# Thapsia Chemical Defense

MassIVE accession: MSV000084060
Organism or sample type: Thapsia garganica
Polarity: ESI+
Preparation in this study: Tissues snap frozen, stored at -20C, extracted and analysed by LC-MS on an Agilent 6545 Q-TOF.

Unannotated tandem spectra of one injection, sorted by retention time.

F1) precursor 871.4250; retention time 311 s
275.1579	5
283.0163	9
297.1822	13
321.1436	6
339.1544	8
341.1718	100
342.1760	11
367.2866	4
385.1627	28
465.2606	28
483.2719	86
484.2741	7
527.2599	18

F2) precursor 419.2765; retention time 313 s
95.0844	100
119.0849	68
199.8500	18
419.2707	29

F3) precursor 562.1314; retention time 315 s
57.0676	16
143.0829	28
143.1270	2
143.1462	2
143.1576	1
263.7529	7
312.1225	2
506.0959	6
559.0558	5
562.1254	100

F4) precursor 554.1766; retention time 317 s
73.0465	7
207.0317	5
223.0633	42
266.9990	12
281.0511	20
297.0817	6
355.0700	100
356.0703	6
371.1010	39

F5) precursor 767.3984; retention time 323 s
321.1458	10
325.2373	4
365.2300	15
381.1677	34
443.1670	100
767.3984	29

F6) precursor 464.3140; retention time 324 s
46.0633	100
71.0459	11
73.0470	70
273.1698	16
275.1493	37
275.1953	8
281.0526	63
283.0439	11
358.6602	21

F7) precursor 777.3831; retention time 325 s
385.1627	20
429.1528	5
733.3929	100
777.3832	51

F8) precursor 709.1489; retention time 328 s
134.9828	1
186.2200	1
575.5021	1
594.3846	1
597.4847	1
611.4655	1
677.5171	1
704.8408	1
705.3426	1
709.1487	100

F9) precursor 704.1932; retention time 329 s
223.0641	27
281.0509	13
297.0836	20
299.0616	11
355.0693	48
371.1018	100
372.1030	6
373.0816	10
389.1107	5
429.0902	16
445.1194	14
447.1007	21
521.1204	4
575.5028	7
669.1530	9
704.1908	7

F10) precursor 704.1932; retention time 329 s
73.0468	58
147.0656	10
207.0334	34
223.0633	40
265.0209	7
267.0001	44
281.0508	100
282.0534	7
341.0179	44
355.0700	68
356.0720	8
429.0885	10

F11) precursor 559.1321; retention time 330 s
69.0683	18
73.0442	52
112.9582	58
125.0711	100
125.1190	8
209.0277	79
268.9944	21
270.1523	17
285.0450	54
332.3748	4
360.0763	85
503.3184	58
559.1302	30

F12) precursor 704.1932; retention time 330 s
73.0466	7
223.0639	64
225.0424	5
266.9992	6
281.0519	59
297.0816	12
341.0187	9
355.0708	100
356.0704	6
371.1012	72
429.0887	64
430.0893	7
445.1196	10
575.5029	6

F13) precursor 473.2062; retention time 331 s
73.0469	4
149.0450	9
177.0753	7
179.0011	18
193.0162	38
207.0316	5
223.0635	7
253.0196	5
281.0499	14
307.1577	100
308.1601	5

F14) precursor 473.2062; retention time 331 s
121.0137	19
179.0005	36
193.0163	100
194.0166	11
207.0320	19
253.0200	6
281.0508	9

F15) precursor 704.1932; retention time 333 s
73.0466	6
149.0443	6
223.0635	42
225.0416	4
281.0514	31
297.0827	16
341.0172	4
355.0705	100
356.0683	6
371.1014	60
429.0891	40
445.1193	7
575.5040	7

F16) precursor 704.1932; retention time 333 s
73.0470	62
147.0648	20
207.0327	47
223.0634	61
265.0201	8
266.9998	57
281.0510	100
282.0569	9
324.9887	4
341.0179	63
342.0150	5
355.0690	69
429.0900	6

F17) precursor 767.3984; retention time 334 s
295.1653	8
325.2370	7
339.1567	16
399.1774	100
400.1804	4
663.3851	8
723.4073	26

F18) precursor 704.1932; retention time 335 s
223.0635	36
225.0428	5
281.0499	27
297.0821	19
341.0202	5
355.0708	100
356.0691	6
371.1006	41
429.0895	46
445.1223	9
575.5014	6

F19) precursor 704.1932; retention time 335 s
73.0467	85
147.0650	21
207.0323	40
223.0633	31
266.9994	69
268.0005	6
281.0518	81
282.0532	9
341.0186	67
342.0186	4
355.0710	100
356.0714	8
429.0871	10

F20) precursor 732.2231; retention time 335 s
46.0646	26
223.0655	9
270.8291	4
281.0480	5
297.0828	3
298.0826	3
299.0589	2
315.0909	3
316.2863	4
355.0695	12
356.0700	3
371.1014	33
373.0769	5
374.0818	3
447.1006	11
570.5112	13
669.1556	5
732.2239	100

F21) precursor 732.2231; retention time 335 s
46.0649	100
223.0633	6
297.0822	5
355.0702	19
371.1030	10
429.0877	4
552.4969	6
570.5110	12
714.1211	6

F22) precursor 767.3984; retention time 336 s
399.1786	19
723.4088	100
724.4119	7
767.4000	30

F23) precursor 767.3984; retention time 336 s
295.1651	5
325.2375	6
339.1575	14
399.1786	100
663.3870	8
723.4074	34

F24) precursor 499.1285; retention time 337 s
83.0838	29
187.2267	33
209.0274	26
237.8243	9
240.0779	100
240.1374	8
240.1588	7
241.0795	66
241.1075	27
242.0909	17
259.0691	87
286.0439	47
443.0648	7

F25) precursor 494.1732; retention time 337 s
73.0468	21
147.0655	16
163.0603	12
207.0325	5
223.0635	22
237.0798	62
238.0805	4
281.0518	15
341.0187	100
342.0196	5
355.0698	12
429.0892	34
430.0882	5
445.1206	5

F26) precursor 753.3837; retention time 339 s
385.1625	23
709.3920	100
710.3950	6
753.3813	40

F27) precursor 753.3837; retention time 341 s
385.1609	2
709.3914	27
753.3820	100

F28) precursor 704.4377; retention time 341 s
297.0848	5
313.1446	20
325.2385	15
345.1701	100
371.1025	17
429.0893	8
431.0686	5
575.5042	5
704.4361	84

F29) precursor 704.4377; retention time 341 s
239.1442	5
285.1479	9
299.1650	7
313.1441	58
314.1470	6
325.2374	17
345.1702	100
355.0689	11
371.1005	5
429.0898	14
430.0886	6
575.5034	6

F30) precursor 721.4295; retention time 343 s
323.1622	10
337.2754	5
377.2672	11
385.1631	100
721.4272	13

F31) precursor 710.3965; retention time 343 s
72.0892	1
224.2119	1
386.1675	2
710.3971	100

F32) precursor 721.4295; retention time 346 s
255.1007	5
323.1618	53
377.2673	73
385.1625	100
386.1645	15
677.4362	12
721.4280	95

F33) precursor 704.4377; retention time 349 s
299.1668	6
313.1427	5
325.2393	5
345.1687	100
345.2454	4
346.1714	6
575.4996	17
670.1554	6
704.4380	83

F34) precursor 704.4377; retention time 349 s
224.0640	5
239.1436	4
285.1495	6
313.1431	14
317.1756	4
325.2384	13
345.1695	100
355.0699	6
575.5020	9
704.4440	7

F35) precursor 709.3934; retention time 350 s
134.9826	2
365.2286	1
385.1615	5
575.4991	1
597.4870	4
637.3463	1
665.4023	22
666.4062	2
709.3922	100

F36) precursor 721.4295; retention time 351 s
323.1621	48
377.2671	43
378.2680	4
385.1626	100
386.1657	5
677.4396	7
721.4285	88

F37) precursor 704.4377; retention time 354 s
271.1682	7
325.2368	100
326.2404	6
575.5015	5
687.4088	25
704.4350	22

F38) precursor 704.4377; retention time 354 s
55.0536	4
57.0691	4
67.0540	5
81.0703	5
153.1264	5
197.1318	7
211.1480	15
223.2051	6
239.1432	8
269.2103	14
271.1680	16
325.2361	100
326.2408	4

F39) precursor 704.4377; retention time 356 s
325.2377	100
575.5042	6
579.1057	5
687.4099	17
704.4399	29

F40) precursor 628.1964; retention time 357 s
73.0468	7
223.0640	35
266.9993	8
281.0523	15
297.0824	12
341.0178	11
355.0705	100
356.0716	7
371.1019	69
429.0895	21
445.1207	11

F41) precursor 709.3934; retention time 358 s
134.9816	5
205.1940	4
269.2121	7
297.1821	38
325.2372	36
341.1727	99
385.1619	9
665.4031	100
666.4058	9

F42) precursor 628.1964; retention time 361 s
73.0470	100
147.0655	10
149.0444	5
207.0324	41
223.0636	29
266.9995	82
267.9992	4
281.0514	56
341.0189	29
355.0707	30

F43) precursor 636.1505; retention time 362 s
73.0439	8
73.0531	2
184.0710	4
184.0867	2
230.0826	18
230.1385	2
544.1163	15
593.8491	3
632.7219	2
636.1471	100

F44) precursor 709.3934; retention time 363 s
204.0381	1
248.0294	3
249.0351	1
325.2371	1
347.2190	1
385.1633	10
572.2614	10
573.2668	2
597.4857	1
665.4048	1
709.3948	100

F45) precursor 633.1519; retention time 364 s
73.0437	6
75.0484	8
211.0347	5
211.8345	4
267.9983	14
268.0343	2
268.7383	4
285.0549	4
342.0228	3
349.2315	15
356.0685	6
360.0731	15
385.1754	2
520.2436	10
545.3531	5
629.1495	2
629.3123	2
633.1495	100

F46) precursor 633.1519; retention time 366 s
73.0460	28
73.0647	4
119.0484	13
125.0968	21
125.1568	2
147.0800	28
147.1465	2
207.0302	27
225.0647	6
344.0111	3
355.0646	5
437.2348	7
629.2183	14
629.2682	2
630.1960	3
633.1496	100

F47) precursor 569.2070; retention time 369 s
68.9759	22
73.0484	6
89.0587	40
89.1104	3
104.8724	15
179.0005	17
182.9321	41
182.9796	4
193.0188	18
202.9673	13
333.7446	8
569.2131	100

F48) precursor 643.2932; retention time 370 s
45.0349	19
57.0693	32
83.0467	29
83.0959	2
107.0843	27
184.0694	7
267.9991	7
282.0534	14
282.0783	3
357.8693	2
365.2293	20
365.2747	2
375.8180	3
415.2683	29
415.3154	3
639.7925	10
643.2940	100

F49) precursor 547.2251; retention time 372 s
73.0470	16
179.0004	18
193.0172	31
207.0321	11
223.0631	99
223.2825	5
224.0655	12
233.1401	35
235.0634	11
253.0193	21
266.9997	20
267.0373	29
281.0513	20
307.1577	100
333.1196	8
355.0691	30
371.1031	10
381.1777	13

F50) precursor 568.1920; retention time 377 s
163.0596	4
223.0630	18
237.0797	27
281.0509	38
297.0813	7
355.0699	21
371.1013	100
372.1016	8
445.1212	6
503.1087	29
519.1398	71
568.1912	8

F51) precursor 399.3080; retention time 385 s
358.7242	100

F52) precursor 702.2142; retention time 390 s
73.0466	8
207.0321	6
223.0637	42
266.9987	5
281.0508	32
297.0826	18
341.0177	19
355.0703	92
371.1014	100
372.1036	7
429.0885	87
430.0893	6
445.1200	58
519.1415	4

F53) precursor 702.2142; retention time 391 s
73.0467	100
147.0656	25
149.0453	6
207.0316	39
223.0639	37
266.9995	84
281.0513	72
282.0520	7
324.9859	8
341.0183	87
342.0187	7
355.0705	78
356.0701	7
378.2608	5
429.0867	8

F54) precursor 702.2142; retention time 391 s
73.0463	8
149.0444	6
223.0639	28
266.9989	9
281.0510	21
297.0831	18
341.0190	20
355.0705	72
356.0697	5
371.1015	100
429.0895	63
445.1203	41
446.1220	6

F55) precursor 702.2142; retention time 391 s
73.0463	100
147.0658	22
149.0446	13
207.0321	41
223.0630	30
266.9997	91
281.0524	67
282.0500	4
324.9858	6
341.0188	72
355.0699	67

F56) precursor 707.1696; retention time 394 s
59.0483	8
60.0427	8
81.0684	6
134.9808	6
135.0124	1
207.0322	4
269.9982	1
344.0108	2
422.2046	1
453.2377	1
456.3697	4
536.0611	1
629.7526	1
707.1675	100

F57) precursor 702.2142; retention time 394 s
73.0467	100
89.0594	6
133.0847	8
147.0641	8
207.0303	20
221.0862	5
223.0631	33
265.0199	7
266.9979	37
281.0501	50
324.9841	19
341.0175	39
355.0698	63
360.2519	4
378.2599	7

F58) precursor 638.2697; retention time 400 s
73.0472	9
193.0166	4
223.0630	68
266.9970	8
267.0349	5
281.0499	12
297.0811	12
307.1582	56
309.0808	4
355.0703	100
356.0701	14
371.1011	83
372.0996	7
381.1761	14
397.1165	12
429.0901	7
439.1620	23
455.1945	25

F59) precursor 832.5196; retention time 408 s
60.0441	100
101.0689	11
102.0721	6
102.0910	29
337.1039	8
832.5289	4

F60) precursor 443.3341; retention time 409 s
189.8160	19
443.3355	100

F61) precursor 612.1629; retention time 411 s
186.2181	5
207.0344	20
223.0637	95
223.2146	4
224.0620	10
281.0516	77
282.0560	6
297.0829	60
341.0185	4
355.0693	100
371.1005	29
372.1022	4

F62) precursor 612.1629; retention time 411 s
73.0457	21
186.2200	7
207.0331	50
223.0632	35
266.9990	40
268.0010	10
281.0513	100
355.0708	18
356.0690	9

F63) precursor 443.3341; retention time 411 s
69.0700	29
443.3345	100

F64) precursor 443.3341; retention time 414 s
177.9768	22
443.3381	100

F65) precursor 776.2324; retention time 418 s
73.0453	5
281.0504	14
297.0812	14
355.0733	9
371.1008	84
372.0977	3
389.1115	10
429.0876	19
430.0931	6
445.1193	31
503.1082	38
504.1061	5
519.1378	14
741.1959	35
776.2296	100

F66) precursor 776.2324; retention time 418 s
207.0323	6
223.0645	13
266.9998	4
281.0506	29
297.0811	18
341.0166	14
355.0692	40
371.1008	100
372.1018	7
429.0882	42
445.1203	40
503.1062	25
519.1404	6

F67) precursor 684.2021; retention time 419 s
73.0462	100
81.0688	10
147.0658	31
207.0321	44
221.0840	42
266.9975	9
281.0526	38
326.9659	6
341.0196	87
342.0189	9
355.0667	15
356.0627	7
400.9034	5
400.9843	10
429.0845	9

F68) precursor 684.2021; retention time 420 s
73.0461	100
146.0599	5
147.0650	54
207.0316	18
209.0107	5
221.0847	60
248.9900	8
265.0160	7
266.9990	21
281.0519	17
324.9850	9
325.2313	5
326.9660	5
341.0179	76
342.0127	5
355.0713	13
400.9817	8

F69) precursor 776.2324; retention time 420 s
102.0906	37
281.0505	31
315.0954	41
355.0664	36
371.1005	92
371.3205	9
429.0862	37
429.2989	7
445.1187	100
503.1066	54
504.1480	10
519.1317	8
570.4280	13
715.5115	19
726.1638	19
741.2014	15
742.2033	25
776.2276	74

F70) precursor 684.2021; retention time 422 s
45.0154	6
57.0332	8
73.0468	100
73.0797	5
74.0501	10
95.0482	8
147.0651	85
149.0434	6
207.0326	55
221.0848	38
266.9987	22
281.0503	36
324.9861	11
339.0426	6
341.0179	99
355.0721	19
400.9875	28
429.0874	7

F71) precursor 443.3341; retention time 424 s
142.8720	14
324.3159	11
329.1568	5
399.3075	26
399.3470	6
435.3276	7
435.3925	1
443.3380	100

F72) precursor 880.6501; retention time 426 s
60.0441	39
102.0912	100
102.1301	4
880.6484	26

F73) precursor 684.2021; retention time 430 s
73.0443	9
119.0861	9
207.0314	20
221.0848	21
222.0862	17
281.0510	12
341.0204	24
342.0184	5
355.0698	53
429.0880	100
430.0912	5
643.2981	5
684.2015	35

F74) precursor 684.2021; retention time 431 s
73.0465	88
74.0460	14
120.0885	4
147.0653	13
207.0323	28
221.0835	31
266.9987	45
281.0499	23
282.0583	7
324.9825	4
341.0175	100
355.0723	27
356.0650	7
400.9796	12
402.2113	4
429.0916	9
506.3335	5
